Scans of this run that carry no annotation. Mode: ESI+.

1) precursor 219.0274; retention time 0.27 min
**strong, above 25% of base peak** 80.9491 82.9457 90.9767 104.1080 160.0333 162.0507
**weak, below 25%** 91.9813 159.0517 174.0139 219.0250

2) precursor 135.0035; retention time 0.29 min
**strong, above 25% of base peak** 135.0031
**weak, below 25%** 86.0965 88.1068 91.0566 116.0715 117.0746 119.0124 119.0529 130.9454 133.0973

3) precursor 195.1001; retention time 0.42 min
**strong, above 25% of base peak** 195.0986
**weak, below 25%** 76.9288 80.9505 84.9603 113.0610 130.0330 134.9744 140.1274 153.0372 154.0826

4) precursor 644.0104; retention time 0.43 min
**strong, above 25% of base peak** 644.0101
**weak, below 25%** 164.9221 174.0124 195.9951 203.0524 205.0696 212.9969 214.0051 345.8653 455.9643

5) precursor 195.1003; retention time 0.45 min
**strong, above 25% of base peak** 80.9470 195.1006
**weak, below 25%** 84.9602 85.0636 86.0958 92.0567 136.9567 152.1419 154.0808 171.0426

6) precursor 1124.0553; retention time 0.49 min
**strong, above 25% of base peak** 203.0539 943.9897
**weak, below 25%** 80.9480 256.9629 776.9037 812.7904 943.8655 944.9969 946.0082 946.0790

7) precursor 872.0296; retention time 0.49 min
**strong, above 25% of base peak** 132.9765 164.9198 203.0528 829.9801 872.0278
**weak, below 25%** 176.0616 234.9821 342.0161 366.8934 548.9889

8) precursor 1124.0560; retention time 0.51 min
**strong, above 25% of base peak** 203.0555 943.9893
**weak, below 25%** 138.0547 138.9078 195.1097 487.8707 552.8371 789.9894 879.1948 944.9818

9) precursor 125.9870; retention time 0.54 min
**strong, above 25% of base peak** 84.9608
**weak, below 25%** 83.0073 85.0280 99.0437 99.0791 102.9740 106.9359 109.0371

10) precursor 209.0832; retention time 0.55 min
**strong, above 25% of base peak** 80.9492 132.1021
**weak, below 25%** 86.0955 102.0077 115.0777 136.0775 136.9599 145.0186 192.0692 200.0555

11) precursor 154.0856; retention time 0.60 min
**strong, above 25% of base peak** 154.0840
**weak, below 25%** 108.0234 109.0679 109.1003 110.0317 113.0236 116.9532 116.9727 136.0188 136.0393

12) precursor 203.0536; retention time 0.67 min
**strong, above 25% of base peak** 84.9608 118.9414 136.9520 141.9601 159.9695 188.0723 203.0527
**weak, below 25%** 97.9694 146.0583 156.9547

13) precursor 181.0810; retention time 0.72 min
**strong, above 25% of base peak** 97.9687 113.9641 136.0753 141.9599 159.9704 165.0534 181.0787
**weak, below 25%** 119.0498 123.0438 139.9621

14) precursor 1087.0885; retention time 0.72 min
**strong, above 25% of base peak** 166.0872 922.0128
**weak, below 25%** 120.0834 171.0630 178.9671 236.9658 677.9772 789.9876 923.0262 943.9927

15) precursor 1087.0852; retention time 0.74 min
**strong, above 25% of base peak** 922.0122 923.0172
**weak, below 25%** 157.0967 164.0821 166.0853 203.0562 463.9864 672.7704 789.9890 943.9966

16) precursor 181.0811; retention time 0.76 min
**strong, above 25% of base peak** 84.9598 97.9689 136.0783 141.9595 159.9686 165.0533 181.0785
**weak, below 25%** 113.9640 123.0432 157.9792

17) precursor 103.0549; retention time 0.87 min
**strong, above 25% of base peak** 84.9600 103.0546
**weak, below 25%** 84.0821 84.9377 85.0181 88.0243

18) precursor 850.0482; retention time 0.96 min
**strong, above 25% of base peak** 808.0009
**weak, below 25%** 245.9409 451.9702 471.9485 543.9620 675.9836 809.0107 850.0479

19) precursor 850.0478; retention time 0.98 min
**strong, above 25% of base peak** 808.0034 809.0059
**weak, below 25%** 175.9897 236.9576 246.9134 248.9132 319.9509 675.9640 675.9927 850.0408

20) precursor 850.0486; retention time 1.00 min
**strong, above 25% of base peak** 808.0012
**weak, below 25%** 167.9383 212.9142 563.9677 675.9807 808.9980 850.0410

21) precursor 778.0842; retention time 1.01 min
**strong, above 25% of base peak** 693.9936 736.0327
**weak, below 25%** 83.0209 157.0804 229.0827 336.9713 463.0752 591.5285 601.9176 735.8397

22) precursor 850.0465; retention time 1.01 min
**strong, above 25% of base peak** 808.0024
**weak, below 25%** 245.9370 675.9803 809.0012 850.0488

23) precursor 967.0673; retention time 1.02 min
**strong, above 25% of base peak** 922.0113
**weak, below 25%** 164.9209 170.9939 195.0994 227.9253 677.8794 677.9829 781.8484 921.9059 923.0206

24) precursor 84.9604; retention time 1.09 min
**strong, above 25% of base peak** 84.9608
**weak, below 25%** 84.0800

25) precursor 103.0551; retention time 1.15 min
**strong, above 25% of base peak** 84.9605 103.0546
**weak, below 25%** 97.0283

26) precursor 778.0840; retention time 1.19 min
**strong, above 25% of base peak** 693.9898 736.0358
**weak, below 25%** 149.9893 164.9560 244.9685 256.9707 324.8227 459.8933 517.9426 737.0249

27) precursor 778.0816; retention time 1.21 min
**strong, above 25% of base peak** 157.0843 693.9902 736.0389
**weak, below 25%** 225.9265 276.0305 322.8987 536.5251 541.4350 574.1320 694.9893

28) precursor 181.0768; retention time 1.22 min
**strong, above 25% of base peak** 97.9691 141.9588 159.9705 181.0737
**weak, below 25%** 113.9650 126.9833 139.9644 157.9734 163.0285 163.9424

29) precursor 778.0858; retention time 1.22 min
**strong, above 25% of base peak** 693.9917
**weak, below 25%** 157.0860 376.1561 449.1734 480.0281 503.5497 561.9708 638.9609 695.0067 759.1824

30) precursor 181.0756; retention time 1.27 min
**strong, above 25% of base peak** 141.9591 159.9704 181.0731
**weak, below 25%** 84.9605 97.9688 113.9626 123.0443 124.0515 139.9655 163.0257

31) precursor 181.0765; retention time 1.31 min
**strong, above 25% of base peak** 141.9613 159.9699 181.0744
**weak, below 25%** 84.9616 97.9701 102.9718 113.9643 131.9726 163.0302 163.0605

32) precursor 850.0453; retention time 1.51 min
**strong, above 25% of base peak** 808.0030 809.0082
**weak, below 25%** 299.9290 431.9443 675.9866 807.8969 850.0459

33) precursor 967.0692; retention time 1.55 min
**strong, above 25% of base peak** 922.0079 923.0327
**weak, below 25%** 175.9887 248.9115 249.9296 502.8548 677.9685 766.5883 789.9756 790.0375

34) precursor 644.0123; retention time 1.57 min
**strong, above 25% of base peak** 644.0138
**weak, below 25%** 155.0003 229.0736 249.0617 318.9542 451.0073 454.3936 493.0264 503.0077 514.1703

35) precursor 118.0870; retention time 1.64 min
**strong, above 25% of base peak** 118.0875
**weak, below 25%** 105.0414

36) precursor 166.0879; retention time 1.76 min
**strong, above 25% of base peak** 120.0811 166.0869
**weak, below 25%** 84.9611 125.9858 146.9365

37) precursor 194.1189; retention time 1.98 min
**strong, above 25% of base peak** 135.0453 194.1223
**weak, below 25%** 84.9535 93.0724 110.9771 118.9413 133.0521 136.0476 138.0626 162.0650

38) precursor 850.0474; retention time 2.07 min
**strong, above 25% of base peak** 808.0019
**weak, below 25%** 245.9363 675.9839 809.0037 809.9854 850.0519

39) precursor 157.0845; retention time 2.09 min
**strong, above 25% of base peak** 157.0841
**weak, below 25%** 83.9264 95.9730 97.0628 102.0889 112.1136 115.0561 130.0648 132.0840 134.0482

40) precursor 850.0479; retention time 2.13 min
**strong, above 25% of base peak** 808.0015
**weak, below 25%** 159.0940 175.9922 188.0711 205.0986 655.9678 675.9763 809.0125 809.9954 850.0577

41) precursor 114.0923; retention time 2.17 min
**strong, above 25% of base peak** 114.0926
**weak, below 25%** 80.0593 95.0848 97.0667 108.0356 108.9579

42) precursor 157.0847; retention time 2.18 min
**strong, above 25% of base peak** 157.0840
**weak, below 25%** 97.9707 106.9925 112.1106 117.9415 128.9518 134.0615 135.0412 141.0319 141.9875

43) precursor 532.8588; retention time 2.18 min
**strong, above 25% of base peak** 88.0407 217.0831 245.0783
**weak, below 25%** 110.0713 189.0892 190.0618 199.0714 228.1005 379.1677 506.4506

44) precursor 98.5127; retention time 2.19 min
**strong, above 25% of base peak** 87.0050 88.0207 96.0098
**weak, below 25%** 76.0174 86.0088 87.0372

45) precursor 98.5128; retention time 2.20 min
**strong, above 25% of base peak** 77.9977 87.0055 88.0245 96.0096
**weak, below 25%** 79.0038

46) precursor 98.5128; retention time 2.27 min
**strong, above 25% of base peak** 78.0002 82.9962 87.0047 95.0122 96.0119
**weak, below 25%** 80.9938 86.0022

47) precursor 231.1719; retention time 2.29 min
**strong, above 25% of base peak** 84.9638 163.0300 185.1610 231.1725
**weak, below 25%** 86.0970 106.0335 127.0945 128.9514 189.0286 192.9590

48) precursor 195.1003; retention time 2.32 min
**strong, above 25% of base peak** 195.0993
**weak, below 25%** 107.0505 135.0457 138.0715 141.1375 167.1281 169.0668 169.1431 178.9838 186.9626

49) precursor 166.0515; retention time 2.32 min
**strong, above 25% of base peak** 95.0527 148.0416 166.0502
**weak, below 25%** 84.9610 120.0795 121.0689 122.0598 136.0890 143.9984 149.0432

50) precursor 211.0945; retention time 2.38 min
**strong, above 25% of base peak** 180.0659 211.0970
**weak, below 25%** 80.9940 84.9616 105.8677 123.0417 144.9580 152.0465 168.9802 193.0185

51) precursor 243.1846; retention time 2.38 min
**strong, above 25% of base peak** 102.0915 243.1866
**weak, below 25%** 103.0959 121.1039 123.1180 158.9662 159.9720 165.0932 191.1521 221.0759

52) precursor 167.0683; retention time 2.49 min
**strong, above 25% of base peak** 84.9604 102.9749 125.9876 131.1081 148.0426 149.1195 150.1221
**weak, below 25%** 75.0735 109.0675 125.0567

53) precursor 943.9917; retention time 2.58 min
**strong, above 25% of base peak** 943.9871
**weak, below 25%** 167.0726 171.1014 203.0575 232.9844 342.9744 428.0310 467.2821 478.4157 593.8264

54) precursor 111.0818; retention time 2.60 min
**strong, above 25% of base peak** 87.0052 88.0229 96.0091 97.0097 111.0815
**weak, below 25%** 78.0006 80.0165 88.0075 99.0112 105.0160

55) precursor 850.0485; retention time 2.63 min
**strong, above 25% of base peak** 807.9993
**weak, below 25%** 227.9267 460.9986 675.9888 809.0059 850.0457

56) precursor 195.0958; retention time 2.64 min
**strong, above 25% of base peak** 84.9622 110.0697 122.0298 135.0448 135.0986 137.0770 138.0649 150.9649 165.0618 170.9444

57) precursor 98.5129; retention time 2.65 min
**strong, above 25% of base peak** 82.9977 87.0039 96.0090
**weak, below 25%** 77.0027 77.9877 78.0005 88.0234 90.9495 97.0094

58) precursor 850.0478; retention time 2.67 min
**strong, above 25% of base peak** 807.9990
**weak, below 25%** 245.9351 248.9167 675.9799 809.0027 850.0532

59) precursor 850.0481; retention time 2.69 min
**strong, above 25% of base peak** 808.0046
**weak, below 25%** 227.9255 246.9247 319.9383 543.9612 675.9775 808.9989 850.0516

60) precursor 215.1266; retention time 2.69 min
**strong, above 25% of base peak** 215.1284
**weak, below 25%** 83.0471 119.0015 123.1177 128.0714 146.9980 151.9809 155.1143 197.1099 199.0801

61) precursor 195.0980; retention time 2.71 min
**strong, above 25% of base peak** 135.0437 153.0910 195.0953
**weak, below 25%** 93.0727 97.0483 97.9883 107.0851 117.0672 121.0007 152.9585

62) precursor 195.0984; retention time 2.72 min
**strong, above 25% of base peak** 80.1010 112.0877 124.0779 127.0407 133.0906 135.0447 137.0600 138.0671 152.9382 193.1229

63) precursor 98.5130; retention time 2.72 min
**strong, above 25% of base peak** 87.0048 96.0102
**weak, below 25%** 77.0768 77.9993 78.9994 82.9951 94.0239 96.0324 96.9704 97.0116

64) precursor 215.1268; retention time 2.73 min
**strong, above 25% of base peak** 215.1281
**weak, below 25%** 117.9988 128.9877 133.9307 149.9820 151.1125 166.9980 173.8762 193.0048 198.1084

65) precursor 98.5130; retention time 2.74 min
**strong, above 25% of base peak** 87.0053
**weak, below 25%** 76.9384 77.0002 77.0118 78.0006 85.0235 94.0301 97.0018

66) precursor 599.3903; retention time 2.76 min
**strong, above 25% of base peak** 184.1689 216.1255 599.3876
**weak, below 25%** 84.0839 159.0669 217.1283 258.1057 270.1395 298.1995 374.0892

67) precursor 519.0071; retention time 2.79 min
**strong, above 25% of base peak** 498.4946 507.4989
**weak, below 25%** 269.1346 301.0692 381.9722 424.6870 464.4328 485.3551 507.9848 516.4691

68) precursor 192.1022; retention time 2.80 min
**strong, above 25% of base peak** 192.1056
**weak, below 25%** 84.9595 99.0026 101.9881 107.0742 112.9919 135.0459 146.0722 159.0339 170.9781

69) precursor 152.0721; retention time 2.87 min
**strong, above 25% of base peak** 137.0474 152.0698
**weak, below 25%** 98.9880 111.9694 120.0466 129.9639 134.0920 135.1144 139.1858 143.0371

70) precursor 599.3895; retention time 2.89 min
**strong, above 25% of base peak** 102.0905 599.3953
**weak, below 25%** 123.1169 167.0341 300.9600 308.9798 316.1658 407.9942 555.7783 572.5391

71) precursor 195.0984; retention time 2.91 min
**strong, above 25% of base peak** 135.0459 195.0988
**weak, below 25%** 79.0522 99.0846 116.0022 117.9327 148.0773 149.1036 152.9369 155.0042

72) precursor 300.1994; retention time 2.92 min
**strong, above 25% of base peak** 102.0916 193.1409 216.1290 300.2007
**weak, below 25%** 93.0855 109.1017 159.0642 172.9726 202.1052 283.2507

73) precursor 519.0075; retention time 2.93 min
**strong, above 25% of base peak** 507.4987
**weak, below 25%** 120.0907 191.0730 237.1171 324.0833 364.9786 442.4912 477.1460 498.4969 498.9900

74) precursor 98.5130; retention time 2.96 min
**strong, above 25% of base peak** 85.0245 87.0039 96.0090
**weak, below 25%** 80.9949 88.0261 93.0365 94.0306

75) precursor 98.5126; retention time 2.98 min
**strong, above 25% of base peak** 87.0048 96.0112
**weak, below 25%** 79.0533 93.0198

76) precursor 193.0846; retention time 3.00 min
**strong, above 25% of base peak** 135.0439 193.0835
**weak, below 25%** 83.0214 119.0882 147.1227 149.0134 160.0089 169.9583 170.9833 179.0719

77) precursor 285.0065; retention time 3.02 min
**strong, above 25% of base peak** 223.9692 225.9684 267.9798
**weak, below 25%** 117.0605 143.0746 144.0466 145.0524 158.0868 265.9854 266.9914

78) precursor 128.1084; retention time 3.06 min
**strong, above 25% of base peak** 128.1078
**weak, below 25%** 83.0871 86.9650 97.0317 106.0339 111.0116 111.0856 115.0062

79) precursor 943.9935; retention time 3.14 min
**strong, above 25% of base peak** 943.9929
**weak, below 25%** 80.9485 132.9892 328.2741 329.8620 354.8391 413.2866 418.9211 542.3435 568.5482

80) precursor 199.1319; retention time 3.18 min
**strong, above 25% of base peak** 199.1322
**weak, below 25%** 85.0282 110.9141 117.9499 141.0909 153.9783 159.9628 176.9813 180.0578 182.1552

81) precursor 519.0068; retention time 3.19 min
**strong, above 25% of base peak** 498.4948 507.4985
**weak, below 25%** 86.0983 112.0829 356.0313 431.9476 459.0683 478.0785 516.5140 517.2313

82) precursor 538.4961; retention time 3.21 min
**strong, above 25% of base peak** 498.4958 507.5027
**weak, below 25%** 84.0437 95.0126 244.1374 281.0452 315.0037 383.9606 528.5156 533.6794

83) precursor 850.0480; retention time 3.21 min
**strong, above 25% of base peak** 808.0005
**weak, below 25%** 299.9272 808.9995 850.0576

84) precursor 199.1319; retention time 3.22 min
**strong, above 25% of base peak** 199.1324
**weak, below 25%** 84.9604 98.9808 107.0863 110.9782 121.0992 163.1101 176.9880 177.9794 181.0882

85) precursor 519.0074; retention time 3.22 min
**strong, above 25% of base peak** 110.0717 165.0921 230.1561 247.0818 443.9444 498.4944 503.3057 507.5001 516.4999
**weak, below 25%** 477.1684

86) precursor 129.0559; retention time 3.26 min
**strong, above 25% of base peak** 101.0594 111.1197 129.0544
**weak, below 25%** 86.0954 88.9492 95.0078 107.0298 111.0461 127.0099

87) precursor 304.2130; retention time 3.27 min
**strong, above 25% of base peak** 304.2116
**weak, below 25%** 85.0291 123.1186 213.0459 221.0378 227.1301 243.1178 247.0864 257.9807 282.9905

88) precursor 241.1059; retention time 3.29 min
**strong, above 25% of base peak** 241.1068
**weak, below 25%** 102.0905 145.0615 165.0935 182.9510 183.0680 187.1230 191.0259 205.1055 215.0273

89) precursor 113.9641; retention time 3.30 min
**strong, above 25% of base peak** 113.9647
**weak, below 25%** 81.0150 87.0450 90.9484 91.0021 97.1018 100.9472 102.0206 107.0295

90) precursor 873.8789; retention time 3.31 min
**strong, above 25% of base peak** 873.8716
**weak, below 25%** 80.9502 110.0670 120.0798 185.0583 216.1060 267.1520 605.8215 623.8718 717.3608

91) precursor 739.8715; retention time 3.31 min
**strong, above 25% of base peak** 126.0620 136.0795 182.0838 239.0997 259.1093 596.7327 677.3792 695.4761
**weak, below 25%** 217.0965 559.0771

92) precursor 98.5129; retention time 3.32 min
**strong, above 25% of base peak** 87.0046 88.0228 96.0098
**weak, below 25%** 78.0013 79.0177 82.9970 85.0245 88.0071 97.0118

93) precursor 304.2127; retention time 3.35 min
**strong, above 25% of base peak** 85.0278 304.2111
**weak, below 25%** 102.0917 105.0713 133.0897 144.0686 147.0313 177.9857 264.9973 268.9912

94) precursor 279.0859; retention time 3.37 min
**strong, above 25% of base peak** 149.0207 257.0505 279.0877
**weak, below 25%** 93.0214 143.0963 150.0249 191.0736 211.0672 257.1243 261.0691

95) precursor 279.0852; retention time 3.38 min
**strong, above 25% of base peak** 261.0775 279.0872
**weak, below 25%** 86.0946 87.0460 134.1042 149.0233 159.0649 193.0104 239.1042 245.2430

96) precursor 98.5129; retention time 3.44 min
**strong, above 25% of base peak** 87.0036 96.0128
**weak, below 25%** 86.0007 88.0237 95.9928

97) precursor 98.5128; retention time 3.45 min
**strong, above 25% of base peak** 76.0162 87.0057 96.0101
**weak, below 25%** 77.9987 94.0275

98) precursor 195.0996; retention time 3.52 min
**strong, above 25% of base peak** 138.0671 139.0744 195.0958
**weak, below 25%** 133.0660 135.0399 157.0108 171.8846 173.0274 175.1126 188.9316

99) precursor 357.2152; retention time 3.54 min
**strong, above 25% of base peak** 123.1172 143.0966 145.0505 159.0655 202.1080 216.1244 250.1574 357.2131
**weak, below 25%** 295.1257 324.2139

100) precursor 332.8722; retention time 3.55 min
**strong, above 25% of base peak** 115.0382 123.1176 143.0955 202.1095 216.1239
**weak, below 25%** 145.0512 159.0662 230.1393 245.1477 250.1525

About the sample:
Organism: Homo sapiens
Acquired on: maXis 4G
Study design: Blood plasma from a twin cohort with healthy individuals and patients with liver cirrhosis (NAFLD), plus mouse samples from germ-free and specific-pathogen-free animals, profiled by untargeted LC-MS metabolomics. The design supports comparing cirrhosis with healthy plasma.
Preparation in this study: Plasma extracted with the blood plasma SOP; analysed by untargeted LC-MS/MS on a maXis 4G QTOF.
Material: blood plasma
Clinical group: healthy
Data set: Nobel twin study blood plasma
